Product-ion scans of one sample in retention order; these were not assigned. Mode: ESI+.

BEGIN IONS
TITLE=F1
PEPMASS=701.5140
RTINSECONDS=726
84.9943 1
97.0678 2
197.0580 1
226.9342 1
293.1232 100
294.1265 15
295.1273 2
317.1577 3
319.1711 1
359.2853 1
383.2229 1
409.3749 1
410.3766 1
444.3065 2
698.5696 2
699.3572 1
699.5393 7
699.6183 2
701.5129 88
END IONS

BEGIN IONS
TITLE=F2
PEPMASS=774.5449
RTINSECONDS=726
97.0701 3
104.0759 26
105.0794 5
107.0547 3
109.0714 4
119.0571 3
120.9378 38
132.0742 15
145.9734 9
147.0919 3
149.1089 5
163.9854 67
184.0527 28
203.1600 4
307.2866 13
308.2930 7
405.2555 4
414.2714 4
445.2653 6
463.2180 32
464.2207 6
481.2357 5
611.5375 11
612.5358 6
633.5227 33
634.5266 21
635.5242 4
651.5286 10
652.5269 4
731.5033 100
732.5042 46
733.5037 10
734.5007 4
771.6119 17
772.5768 99
774.5471 92
END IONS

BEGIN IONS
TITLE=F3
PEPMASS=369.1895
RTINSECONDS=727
101.0404 6
119.0584 6
123.0118 5
135.0159 5
163.0487 7
179.0537 5
179.1219 5
181.0632 13
183.0395 10
193.0623 6
197.0571 5
209.0597 6
221.0981 9
223.0821 5
235.1154 9
237.0908 15
251.1118 8
353.1942 5
367.1190 9
367.1678 16
367.2014 10
367.2323 9
369.1942 100
END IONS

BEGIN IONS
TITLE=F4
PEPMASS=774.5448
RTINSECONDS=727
95.0530 5
97.0310 2
104.0757 16
109.0725 3
119.0550 3
120.9373 33
121.0727 6
132.0757 6
133.0744 4
145.9725 8
147.0934 2
163.9846 79
175.1237 3
176.9693 3
184.0525 23
203.1620 4
223.0775 2
307.2875 21
308.2881 6
414.2649 4
445.2654 10
463.2178 26
464.2229 8
611.5364 7
612.5389 6
633.5209 36
634.5283 15
635.5323 4
651.5328 5
652.5275 3
731.5001 99
732.5038 45
733.5095 12
771.6055 11
772.5760 65
774.5472 100
END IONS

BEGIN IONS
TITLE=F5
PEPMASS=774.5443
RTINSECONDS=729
81.0349 3
95.0531 3
97.0327 3
104.0761 22
120.9374 28
121.0717 3
132.0748 9
133.0760 2
135.0895 3
145.9723 10
149.1067 2
163.9847 64
176.9690 6
181.9976 3
184.0520 37
203.1604 4
307.2871 23
308.2899 4
414.2687 4
427.2543 3
445.2658 5
463.2177 23
464.2179 5
611.5362 11
612.5424 6
633.5213 37
634.5240 20
635.5272 7
651.5309 6
652.5316 3
731.5012 100
732.5042 46
733.5063 11
771.6160 6
772.5749 79
774.5481 81
END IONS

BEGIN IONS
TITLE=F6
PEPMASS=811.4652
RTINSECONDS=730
147.0892 1
169.9727 1
184.0513 8
185.0493 1
196.0523 1
262.2426 1
270.9724 2
273.1664 1
301.1946 1
321.3058 1
329.0099 1
369.3515 1
379.2635 1
384.3633 1
546.2578 1
555.2204 9
556.2200 3
557.2191 1
583.2509 11
584.2566 4
585.2494 2
623.5003 1
629.5528 1
667.6164 1
685.4701 1
689.4943 2
715.4689 1
743.6244 1
807.7108 1
808.4829 1
808.6525 1
808.7571 1
809.4443 3
809.5613 1
809.6385 1
811.4641 100
END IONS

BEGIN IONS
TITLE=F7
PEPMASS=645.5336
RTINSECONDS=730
83.0513 3
93.0366 2
95.0533 3
97.0685 4
107.0546 2
109.0714 2
111.0866 2
121.0727 4
123.0881 2
126.0039 4
135.0897 5
245.2119 1
247.2260 2
252.2540 2
256.2479 5
262.2378 15
263.2398 4
264.2543 87
265.2563 13
266.2623 2
280.2501 38
281.2540 7
282.2631 2
372.2571 2
500.4792 22
501.4835 10
502.4951 100
503.4984 42
504.5014 6
518.4918 24
519.4915 9
520.5059 97
521.5100 36
522.5131 7
625.5135 1
627.5230 5
END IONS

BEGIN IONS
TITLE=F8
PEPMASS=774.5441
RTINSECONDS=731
95.0533 4
104.0753 17
120.9372 22
132.0751 10
133.0755 4
145.9719 7
158.9405 3
163.9850 52
176.9699 3
178.0848 4
184.0518 77
185.0562 4
200.9327 4
226.9347 22
307.2890 22
308.2913 5
362.9170 4
414.2672 6
427.2519 4
430.9117 3
445.2615 6
463.2178 23
464.2212 7
611.5388 11
612.5453 8
633.5232 38
634.5237 15
635.5325 3
651.5319 6
689.5021 3
731.5026 87
732.5054 46
733.5093 11
771.5923 3
772.5750 100
774.5457 85
END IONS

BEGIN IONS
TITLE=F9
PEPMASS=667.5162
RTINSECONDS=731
101.0394 1
101.9396 3
129.9754 16
147.9880 100
148.9904 2
158.9399 3
166.0023 2
200.9308 2
226.9339 7
264.2578 1
311.2892 1
430.9065 2
500.4892 2
502.4936 2
503.5006 1
520.4993 1
530.2619 1
539.5206 4
540.4714 17
541.4770 8
542.4894 62
543.4902 23
544.4964 4
558.4844 23
559.4868 6
560.5002 70
561.5027 33
562.5062 6
649.4976 1
664.5532 1
665.4974 22
667.5149 88
END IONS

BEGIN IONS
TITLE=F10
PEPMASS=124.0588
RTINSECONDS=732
79.0200 2
81.0337 2
82.0309 3
83.0252 31
84.0254 7
106.0343 5
107.0300 6
108.0333 3
121.0590 6
122.0674 11
124.0580 100
END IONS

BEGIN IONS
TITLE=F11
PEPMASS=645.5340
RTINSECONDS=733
81.0353 2
83.0506 3
93.0369 2
95.0545 3
97.0690 3
107.0549 2
109.0714 2
111.0865 2
121.0720 3
123.0893 2
126.0037 3
135.0897 2
149.1060 2
226.9347 2
247.2240 1
256.2483 4
262.2387 21
263.2425 6
264.2542 71
265.2576 13
280.2500 35
281.2539 8
282.2641 3
500.4794 31
501.4831 12
502.4944 96
503.4972 33
504.5049 5
518.4911 31
519.4930 12
520.5054 100
521.5103 36
522.5119 7
625.5069 2
627.5252 4
628.5293 1
END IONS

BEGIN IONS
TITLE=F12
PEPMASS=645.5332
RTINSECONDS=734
83.0513 3
93.0369 1
95.0533 3
97.0693 2
107.0551 2
109.0712 2
111.0873 2
121.0719 3
126.0035 3
135.0907 3
138.0042 2
245.2101 2
247.2258 1
252.2527 2
256.2483 3
262.2384 25
263.2416 4
264.2538 79
265.2582 16
266.2607 2
280.2504 35
281.2534 7
282.2664 2
500.4795 34
501.4822 14
502.4946 93
503.4985 39
504.4998 6
518.4899 38
519.4933 14
520.5058 100
521.5088 37
522.5135 8
625.5073 2
627.5229 4
628.5287 2
END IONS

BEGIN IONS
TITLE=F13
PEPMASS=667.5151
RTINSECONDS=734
104.0747 2
109.0688 2
129.9751 21
147.9881 100
148.9958 2
149.8826 2
157.0806 2
166.0050 2
184.0509 3
262.2388 3
280.2535 3
281.2499 2
300.2744 2
301.2790 3
500.4779 3
502.4915 3
518.4911 2
520.5038 3
539.5191 11
540.0051 3
540.4742 37
541.4806 12
542.4891 73
543.4932 25
544.4866 4
546.5302 2
558.4847 37
559.4911 14
560.5000 73
561.5060 25
562.4380 2
562.5090 3
622.0299 11
664.5485 2
665.5003 30
667.5157 86
END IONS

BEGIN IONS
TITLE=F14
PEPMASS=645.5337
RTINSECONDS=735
79.0197 2
81.0348 3
93.0379 2
95.0531 5
97.0693 3
109.0702 3
119.0555 3
121.0727 4
123.0876 2
126.0043 3
135.0910 3
245.2108 2
247.2274 2
252.2545 3
256.2499 6
262.2383 30
263.2420 5
264.2544 82
265.2568 14
266.2618 2
280.2498 44
281.2538 9
282.2640 3
334.3014 2
500.4794 40
501.4835 16
502.4948 100
503.4985 38
504.5027 8
518.4901 45
519.4957 15
520.5059 97
521.5109 37
522.5148 8
627.5215 4
628.5269 2
END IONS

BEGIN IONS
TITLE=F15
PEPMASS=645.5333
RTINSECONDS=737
79.0193 2
81.0346 2
83.0508 3
85.0685 1
94.0331 1
95.0525 5
97.0682 3
111.0865 2
119.0568 1
121.0722 5
135.0884 3
149.1061 2
252.2531 2
256.2491 6
262.2380 31
263.2401 5
264.2545 73
265.2563 15
266.2574 2
280.2491 37
281.2521 7
334.3034 3
500.4783 50
501.4820 18
502.4948 85
503.4977 31
504.5041 5
518.4893 41
519.4927 19
520.5058 100
521.5092 32
522.5112 7
625.5097 2
627.5165 5
628.5148 2
644.0171 2
END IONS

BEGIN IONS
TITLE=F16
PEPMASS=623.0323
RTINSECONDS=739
269.9221 4
289.9277 7
291.9271 4
331.9445 10
351.9529 6
393.9625 14
413.9709 12
415.9674 10
455.9824 16
457.9778 5
475.9898 17
477.9860 31
540.0059 88
541.0084 9
558.0173 29
602.0261 4
623.0322 100
END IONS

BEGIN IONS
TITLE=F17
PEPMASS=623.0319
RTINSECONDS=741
269.9219 4
289.9274 5
331.9431 8
351.9505 8
393.9630 19
413.9694 13
415.9663 13
455.9841 16
457.9775 6
475.9889 17
477.9842 31
540.0036 90
541.0074 9
558.0147 28
623.0323 100
END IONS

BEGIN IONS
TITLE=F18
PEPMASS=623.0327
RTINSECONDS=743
289.9322 5
331.9422 8
351.9504 6
373.9550 4
393.9636 17
413.9707 9
415.9644 11
455.9818 15
457.9772 5
475.9904 18
477.9848 29
540.0035 84
541.0042 9
558.0145 24
623.0328 100
END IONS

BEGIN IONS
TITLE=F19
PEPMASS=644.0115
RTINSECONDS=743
95.0512 6
206.9058 6
214.9008 18
238.9021 6
250.9216 15
262.2389 29
262.9134 6
264.2545 63
265.2579 14
266.8943 10
279.8869 6
280.2517 25
324.1957 7
325.2037 38
326.2066 6
327.1778 8
327.2203 19
328.2193 11
336.8808 6
339.1819 41
340.1895 15
341.1987 49
343.2117 13
359.1827 8
500.4806 55
501.4806 24
502.4930 79
503.4984 28
504.4991 9
518.4907 43
519.4960 31
520.5035 100
521.5098 29
622.0315 6
627.5240 7
644.0100 69
END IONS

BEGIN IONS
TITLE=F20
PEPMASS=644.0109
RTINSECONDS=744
144.9687 11
160.9418 7
162.9756 6
214.8997 14
230.8694 13
232.9087 11
246.8448 6
248.8923 6
250.9241 14
262.2380 17
264.2562 32
266.8981 16
280.2495 24
281.2496 7
323.1864 10
325.2056 56
326.2019 10
327.2178 38
328.2276 11
339.1836 55
340.1846 11
341.1996 76
342.2026 15
343.2125 7
360.1846 6
500.4787 30
501.4771 6
502.4960 40
503.5035 16
518.4879 34
519.4932 14
520.5074 43
521.5142 21
522.5168 8
603.0421 6
644.0119 100
END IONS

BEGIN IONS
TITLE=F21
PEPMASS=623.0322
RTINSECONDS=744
289.9277 4
331.9444 9
351.9483 5
353.9472 5
393.9630 16
413.9713 9
415.9652 10
455.9838 13
457.9787 5
475.9883 14
477.9851 30
540.0035 76
541.0041 8
558.0158 26
623.0316 100
END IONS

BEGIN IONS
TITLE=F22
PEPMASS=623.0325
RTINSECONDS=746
289.9305 4
331.9430 10
351.9531 6
353.9483 4
393.9647 15
413.9700 10
415.9668 10
455.9817 13
457.9804 6
475.9897 15
477.9859 30
540.0038 79
541.0097 8
558.0160 23
623.0312 100
END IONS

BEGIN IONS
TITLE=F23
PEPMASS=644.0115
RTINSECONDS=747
144.9622 5
150.9124 5
230.8728 5
248.8864 6
250.9183 5
262.2401 16
264.2545 6
266.8886 6
280.2533 9
281.2520 5
298.9639 5
325.2025 61
326.1721 5
326.2032 23
327.1856 13
327.2186 41
328.1822 6
328.2215 13
336.8647 5
339.1848 58
340.1830 16
341.1993 100
342.2048 30
343.1876 6
343.2173 5
355.1765 5
360.1836 5
387.1685 8
468.7625 4
500.4827 7
502.4954 22
503.4973 12
518.4953 14
519.4985 5
520.5089 16
644.0117 82
END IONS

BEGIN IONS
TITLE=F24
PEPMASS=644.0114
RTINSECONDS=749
174.8790 4
214.8933 4
230.8720 5
248.8835 6
250.9234 4
278.8830 6
308.9195 4
323.1868 12
325.2014 58
326.2126 4
327.2173 25
328.2219 6
329.1996 4
339.1839 47
340.1912 12
341.1992 69
342.2017 19
343.1753 9
356.1734 6
357.1399 9
357.1966 12
359.1852 4
368.8307 4
370.8562 4
388.8306 4
500.4849 5
502.5008 12
503.4975 4
518.4845 4
520.5013 8
521.5144 7
546.7339 4
554.7162 5
559.2037 4
611.7612 4
644.0123 100
END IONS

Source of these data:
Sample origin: Sarcophyton trocheliophorum
Mass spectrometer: maXis
Sample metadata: extract: dichloromethane-methanol (1:1); material: soft coral crude extract; setting: West Channel; method: C18 reverse phase, ESI positive, maXis; latitude and longitude as deposited: 7.54 N, 134.47 E
Title: Sarcophyton coral samples from Palau
Repository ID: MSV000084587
